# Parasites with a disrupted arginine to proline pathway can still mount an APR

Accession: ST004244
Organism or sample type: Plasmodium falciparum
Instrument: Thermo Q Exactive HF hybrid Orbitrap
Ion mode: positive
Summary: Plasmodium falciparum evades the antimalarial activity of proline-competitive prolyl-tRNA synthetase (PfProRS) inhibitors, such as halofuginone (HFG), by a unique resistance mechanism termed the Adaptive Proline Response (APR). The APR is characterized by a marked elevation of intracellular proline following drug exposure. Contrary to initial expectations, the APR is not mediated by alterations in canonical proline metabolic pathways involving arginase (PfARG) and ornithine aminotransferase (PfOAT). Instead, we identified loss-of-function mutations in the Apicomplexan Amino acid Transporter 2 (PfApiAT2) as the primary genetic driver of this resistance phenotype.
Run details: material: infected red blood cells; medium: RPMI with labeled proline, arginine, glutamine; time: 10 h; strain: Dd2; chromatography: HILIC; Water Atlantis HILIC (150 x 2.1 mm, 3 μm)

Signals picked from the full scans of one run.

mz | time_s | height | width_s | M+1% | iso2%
183.084 | 426 | 4.5e5 | 2 | - | -
100.076 | 426 | 2.2e6 | 3 | - | -
199.189 | 426 | 4.4e5 | 1 | 7 | -
196.170 | 426 | 2.3e6 | 8 | - | -
141.000 | 427 | 4.3e5 | 2 | - | -
132.102 | 427 | 2.9e6 | 1 | - | -
678.469 | 427 | 1.0e6 | 6 | - | -
158.027 | 427 | 1.2e6 | 4 | - | -
86.096 | 428 | 3.1e6 | 1 | - | -
141.000 | 428 | 4.1e5 | 1 | - | -
158.027 | 429 | 1.0e6 | 1 | - | -
182.081 | 429 | 7.5e5 | 3 | - | -
799.667 | 430 | 1.3e6 | 5 | - | -
676.453 | 430 | 7.2e5 | 4 | 39 | -
118.065 | 431 | 4.6e5 | 4 | - | -
138.128 | 431 | 4.2e5 | 7 | - | -
158.027 | 431 | 1.2e6 | 1 | - | -
773.651 | 431 | 4.4e5 | 4 | 49 | -
100.076 | 431 | 2.2e6 | 4 | - | -
87.100 | 431 | 1.0e6 | 2 | 3 | -
176.066 | 431 | 7.1e5 | 2 | - | -
141.000 | 431 | 4.4e5 | 4 | - | -
783.636 | 431 | 1.7e6 | 4 | 56 | -
182.081 | 431 | 5.3e5 | 2 | - | -
87.100 | 432 | 1.0e6 | 4 | - | -
760.639 | 432 | 1.5e6 | 4 | 25 | 4
124.087 | 432 | 8.5e5 | 2 | - | -
102.128 | 432 | 5.7e5 | 1 | - | -
150.058 | 433 | 3.3e6 | 1 | - | -
100.076 | 433 | 2.2e6 | 2 | - | -
158.027 | 433 | 1.2e6 | 2 | - | -
133.032 | 433 | 6.6e5 | 1 | - | -
198.185 | 433 | 3.3e6 | 1 | - | -
74.096 | 433 | 3.1e6 | 2 | - | -
759.636 | 433 | 3.1e6 | 4 | - | -
733.621 | 433 | 6.3e5 | 3 | - | -
781.619 | 433 | 4.9e5 | 4 | 54 | -
100.076 | 433 | 2.2e6 | 2 | - | -
104.053 | 433 | 6.9e5 | 1 | - | -
133.105 | 434 | 1.1e6 | 3 | - | -
187.225 | 434 | 7.9e5 | 14 | - | -
779.602 | 434 | 6.3e5 | 4 | - | -
118.065 | 434 | 4.2e5 | 3 | - | -
198.185 | 435 | 3.1e6 | 2 | - | -
152.054 | 435 | 6.9e5 | 1 | - | -
100.076 | 435 | 2.1e6 | 1 | - | -
158.027 | 435 | 1.3e6 | 2 | - | -
104.053 | 435 | 1.3e6 | 2 | - | -
745.621 | 436 | 4.5e5 | 5 | 52 | -
650.438 | 436 | 4.0e6 | 5 | 35 | 7
133.032 | 436 | 3.5e6 | 4 | 6 | 4
672.420 | 436 | 1.1e6 | 4 | 33 | -
124.087 | 436 | 8.6e5 | 3 | - | -
102.128 | 436 | 6.1e5 | 3 | - | -
130.159 | 436 | 4.5e5 | 8 | - | -
194.022 | 436 | 4.4e5 | 3 | - | -
666.433 | 436 | 4.2e5 | 4 | 36 | 8
100.075 | 436 | 2.2e6 | 3 | - | -
753.586 | 436 | 2.6e6 | 4 | 45 | -
184.073 | 437 | 2.2e6 | 2 | - | -
727.572 | 437 | 1.6e6 | 3 | 45 | -
751.570 | 437 | 1.4e6 | 4 | - | -
81.288 | 437 | 5.5e5 | 3 | - | -
752.574 | 437 | 6.4e5 | 4 | - | -
706.592 | 438 | 3.9e6 | 4 | 23 | 4
733.611 | 438 | 1.8e6 | 4 | 17 | -
176.066 | 438 | 1.4e6 | 3 | - | -
158.027 | 438 | 1.2e6 | 4 | - | -
87.100 | 438 | 1.9e6 | 2 | 3 | -
102.128 | 438 | 5.3e5 | 10 | - | -
717.589 | 439 | 3.3e6 | 5 | 50 | 10
196.170 | 439 | 2.4e6 | 5 | - | -
78.173 | 439 | 2.0e6 | 2 | - | -
739.571 | 439 | 5.1e5 | 3 | 50 | -
715.574 | 439 | 4.2e5 | 5 | - | -
260.124 | 439 | 5.6e5 | 4 | 12 | -
175.891 | 440 | 9.3e5 | 2 | - | -
78.285 | 440 | 1.8e6 | 2 | - | -
100.075 | 441 | 2.2e6 | 2 | - | -
78.174 | 441 | 2.2e6 | 1 | - | -
74.096 | 441 | 1.8e6 | 3 | - | -
636.422 | 441 | 8.1e5 | 6 | - | -
175.892 | 441 | 1.7e6 | 2 | - | -
125.000 | 441 | 7.3e5 | 4 | - | -
78.396 | 441 | 5.7e5 | 4 | - | -
78.285 | 442 | 2.5e6 | 3 | - | -
78.286 | 442 | 1.6e6 | 3 | - | -
133.105 | 442 | 1.1e6 | 2 | - | -
176.142 | 442 | 7.1e5 | 4 | - | -
704.604 | 442 | 6.5e5 | 3 | - | -
704.539 | 442 | 5.6e5 | 3 | - | -
176.145 | 442 | 5.2e5 | 4 | - | -
677.558 | 442 | 4.3e5 | 4 | 40 | -
175.892 | 442 | 1.3e6 | 3 | 12 | -
78.397 | 442 | 4.5e5 | 3 | - | -
158.027 | 442 | 1.8e6 | 3 | - | -
175.894 | 442 | 9.6e5 | 2 | 12 | -
216.085 | 442 | 8.7e5 | 6 | - | -
141.000 | 442 | 6.3e5 | 3 | - | -
150.058 | 442 | 9.1e5 | 3 | - | -
719.568 | 443 | 5.0e5 | 4 | 51 | -
118.065 | 443 | 5.0e5 | 11 | - | -
77.949 | 443 | 4.8e5 | 4 | - | -
78.174 | 443 | 2.3e6 | 2 | - | -
726.057 | 443 | 1.0e6 | 5 | 21 | -
141.000 | 443 | 5.0e5 | 4 | - | -
104.107 | 443 | 8.0e5 | 1 | - | -
723.539 | 444 | 2.4e6 | 4 | 51 | -
80.616 | 444 | 4.6e5 | 7 | - | -
725.049 | 444 | 4.5e5 | 2 | - | -
793.542 | 444 | 1.9e6 | 5 | - | -
188.070 | 444 | 1.6e6 | 3 | 14 | -
74.096 | 444 | 1.9e6 | 3 | - | -
675.541 | 444 | 4.1e6 | 3 | 41 | 8
236.071 | 444 | 5.7e5 | 1 | - | -
176.066 | 445 | 8.2e5 | 4 | - | -
104.107 | 445 | 2.7e6 | 3 | 6 | -
86.096 | 445 | 1.7e6 | 1 | - | -
227.954 | 445 | 3.9e6 | 1 | - | -
791.526 | 446 | 4.2e5 | 4 | - | -
232.115 | 446 | 1.4e6 | 4 | 8 | -
86.096 | 446 | 8.5e5 | 2 | - | -
711.539 | 446 | 1.9e6 | 4 | 40 | -
779.526 | 446 | 4.4e5 | 4 | 44 | -
712.041 | 446 | 4.1e5 | 2 | 24 | -
765.511 | 446 | 1.2e6 | 3 | 47 | 13
794.546 | 446 | 1.0e6 | 4 | - | -
337.113 | 446 | 7.1e5 | 4 | - | -
216.922 | 447 | 6.1e5 | 6 | - | -
430.899 | 447 | 5.0e5 | 6 | - | -
736.856 | 448 | 4.1e6 | 7 | - | -
226.958 | 448 | 2.6e6 | 8 | - | -
159.967 | 448 | 1.8e6 | 8 | - | -
703.865 | 448 | 1.7e6 | 7 | - | -
737.357 | 448 | 1.3e6 | 5 | - | -
295.941 | 448 | 1.2e6 | 8 | - | -
636.879 | 448 | 8.1e5 | 7 | - | -
430.930 | 448 | 4.8e5 | 7 | - | -
362.911 | 448 | 4.3e5 | 4 | - | -
771.350 | 448 | 1.3e6 | 6 | 122 | -
362.938 | 448 | 4.5e5 | 2 | - | -
236.071 | 448 | 4.0e6 | 6 | 9 | 6
226.938 | 448 | 5.0e5 | 4 | - | -
430.927 | 448 | 4.0e5 | 5 | - | -
226.944 | 449 | 2.6e6 | 3 | - | -
226.942 | 449 | 1.1e6 | 4 | - | -
226.961 | 449 | 7.0e5 | 7 | - | -
158.960 | 449 | 6.9e5 | 5 | - | -
226.935 | 449 | 4.3e5 | 2 | - | -
363.929 | 449 | 3.9e6 | 8 | 33 | -
499.904 | 449 | 3.3e6 | 7 | - | -
567.891 | 449 | 2.4e6 | 7 | - | -
432.917 | 449 | 1.8e6 | 7 | - | -
703.363 | 449 | 9.1e5 | 6 | - | -
78.094 | 449 | 4.6e5 | 7 | - | -
188.089 | 449 | 4.5e5 | 4 | - | -
668.869 | 449 | 2.2e6 | 7 | - | -
296.942 | 449 | 5.0e5 | 8 | - | -
304.058 | 450 | 4.1e5 | 4 | - | -
500.905 | 450 | 1.2e6 | 7 | - | -
160.968 | 450 | 8.2e5 | 7 | - | -
704.866 | 450 | 6.8e5 | 7 | - | -
669.370 | 450 | 6.1e5 | 4 | 48 | -
90.730 | 450 | 6.0e5 | 8 | - | -
107.727 | 450 | 5.8e5 | 8 | - | -
70.540 | 450 | 5.7e5 | 7 | - | -
772.853 | 450 | 5.1e5 | 7 | - | -
737.858 | 450 | 4.9e5 | 6 | - | -
107.728 | 450 | 4.8e5 | 7 | - | -
568.892 | 451 | 9.5e5 | 7 | - | -
132.003 | 451 | 6.9e5 | 6 | - | -
236.071 | 452 | 2.9e6 | 2 | - | -
146.092 | 453 | 6.1e5 | 3 | - | -
196.169 | 453 | 1.3e6 | 1 | - | -
74.096 | 454 | 2.2e6 | 2 | - | -
102.128 | 454 | 9.4e5 | 9 | 8 | -
194.115 | 454 | 5.6e5 | 12 | - | -
703.573 | 454 | 1.3e6 | 10 | - | -
570.316 | 454 | 4.0e5 | 3 | 42 | -
132.102 | 454 | 6.7e5 | 5 | - | -
118.086 | 455 | 1.9e6 | 1 | - | -
725.519 | 455 | 6.9e5 | 3 | 43 | -
104.107 | 455 | 8.4e5 | 4 | - | -
170.100 | 455 | 4.6e5 | 1 | - | -
74.096 | 456 | 2.8e6 | 2 | - | -
170.100 | 456 | 2.3e6 | 1 | - | -
100.075 | 456 | 2.1e6 | 5 | - | -
80.131 | 456 | 8.2e5 | 1 | - | -
126.137 | 456 | 4.0e6 | 1 | - | -
704.577 | 456 | 5.8e5 | 10 | 29 | -
100.076 | 457 | 2.4e6 | 3 | - | -
216.085 | 457 | 9.8e5 | 7 | - | -
298.024 | 457 | 2.3e6 | 4 | 9 | -
433.999 | 457 | 4.7e5 | 4 | 10 | -
230.037 | 458 | 4.6e5 | 4 | 9 | -
72.081 | 458 | 1.6e6 | 2 | - | -
216.922 | 458 | 3.2e6 | 1 | - | -
80.131 | 458 | 3.2e6 | 3 | 5 | -
306.074 | 458 | 2.3e6 | 3 | 8 | -
218.919 | 458 | 1.1e6 | 1 | - | -
